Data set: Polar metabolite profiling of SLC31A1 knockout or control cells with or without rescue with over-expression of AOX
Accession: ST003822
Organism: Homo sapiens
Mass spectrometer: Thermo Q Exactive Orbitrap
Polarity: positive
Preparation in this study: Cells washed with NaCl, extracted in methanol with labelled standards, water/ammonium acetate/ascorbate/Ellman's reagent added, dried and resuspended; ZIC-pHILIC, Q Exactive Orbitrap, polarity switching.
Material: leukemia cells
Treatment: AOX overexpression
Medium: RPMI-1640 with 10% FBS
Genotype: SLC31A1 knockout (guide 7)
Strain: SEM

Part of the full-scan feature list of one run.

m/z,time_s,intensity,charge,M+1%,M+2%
203.103,204,2.2e6,1,10,-
174.076,205,9.3e5,1,10,-
359.107,205,7.1e5,1,16,-
232.154,207,1.0e6,1,14,-
127.087,208,7.0e5,1,8,-
448.975,211,5.6e5,-,-,-
101.071,214,1.6e6,-,-,-
143.082,214,6.8e5,-,-,-
445.977,216,2.9e7,1,17,13
239.066,216,4.2e6,1,12,-
213.087,216,1.9e6,1,12,-
195.076,216,6.8e5,1,10,-
410.939,216,5.8e5,1,16,14
230.066,219,4.7e5,1,12,-
172.060,223,9.3e5,1,7,-
180.087,226,2.3e6,-,-,-
257.077,230,3.1e7,1,11,2
343.112,230,6.0e6,1,15,3
841.941,230,7.2e5,1,36,28
89.997,230,5.0e5,-,-,-
130.050,236,9.8e5,1,8,-
157.097,241,5.3e5,1,8,-
136.062,244,1.0e6,1,5,-
143.082,245,3.0e6,1,7,-
114.066,247,4.9e5,-,-,-
289.055,251,5.2e6,1,12,2
114.066,253,8.0e5,-,-,-
89.996,254,6.2e5,-,-,-
117.085,254,5.5e5,1,5,-
173.092,255,7.2e5,-,-,-
89.997,260,7.2e5,-,-,-
148.060,261,2.3e6,-,-,-
176.113,284,7.4e6,-,-,-
166.086,284,4.6e6,1,10,-
129.105,284,3.9e6,-,-,-
120.081,284,1.6e6,1,7,-
201.087,284,8.5e5,1,9,-
175.110,284,5.8e5,-,-,-
83.060,285,1.1e6,-,-,-
88.076,285,5.9e5,1,6,-
202.071,289,1.1e6,1,8,-
414.004,294,5.0e7,1,17,8
809.973,294,1.5e7,1,36,24
89.997,294,7.2e5,-,-,-
130.159,294,4.2e5,1,9,-
220.118,295,2.3e6,-,-,-
378.967,295,6.9e5,1,19,10
197.165,303,7.5e5,1,14,-
139.119,303,4.8e5,-,-,-
173.092,304,2.9e6,-,-,-
89.997,304,7.1e5,-,-,-
413.982,304,5.5e5,-,-,-
129.105,306,1.4e6,-,-,-
353.115,306,4.5e5,1,16,-
148.060,309,1.5e6,-,-,-
155.154,313,1.6e6,-,-,-
247.092,313,9.2e5,1,10,-
92.110,313,6.2e5,-,-,-
144.982,313,6.1e5,-,-,-
301.048,318,2.2e6,1,11,4
415.097,318,1.8e6,1,18,4
192.087,318,1.7e6,-,-,-
431.092,318,8.5e5,1,19,-
148.060,319,1.7e6,-,-,-
139.119,320,6.8e6,-,-,-
86.096,320,2.0e6,-,-,-
166.097,323,9.9e5,1,9,-
204.123,331,1.7e6,1,10,-
263.076,334,1.8e6,1,12,-
245.065,334,7.3e5,1,12,-
120.066,337,7.6e6,-,-,-
102.055,340,4.4e6,-,-,-
133.105,341,1.0e6,-,-,-
262.092,341,4.5e5,-,-,-
118.086,343,2.1e7,1,6,-
132.102,343,1.4e7,1,7,1
231.097,344,2.6e6,-,-,-
92.110,344,1.6e6,-,-,-
139.119,346,8.9e6,-,-,-
102.055,346,8.5e6,1,4,-
86.096,346,3.2e6,1,5,-
150.058,349,5.5e5,-,-,-
102.055,351,1.5e7,1,0,-
143.082,351,8.4e5,-,-,-
138.049,353,9.1e5,-,-,-
83.060,354,1.4e6,-,-,-
121.069,354,8.3e5,-,-,-
102.055,362,2.2e7,1,4,1
120.066,362,1.9e7,1,5,1
143.082,362,1.4e6,1,6,-
84.044,362,6.2e5,-,-,-
138.076,362,5.4e5,-,-,-
516.037,362,4.8e5,1,24,11
203.103,363,1.2e7,1,9,12
188.071,363,1.9e6,1,11,-
119.082,366,8.0e5,-,-,-
156.072,368,8.1e6,-,-,-
150.058,368,3.5e6,1,6,-
138.049,368,2.7e6,-,-,-
133.032,368,1.6e6,-,-,-
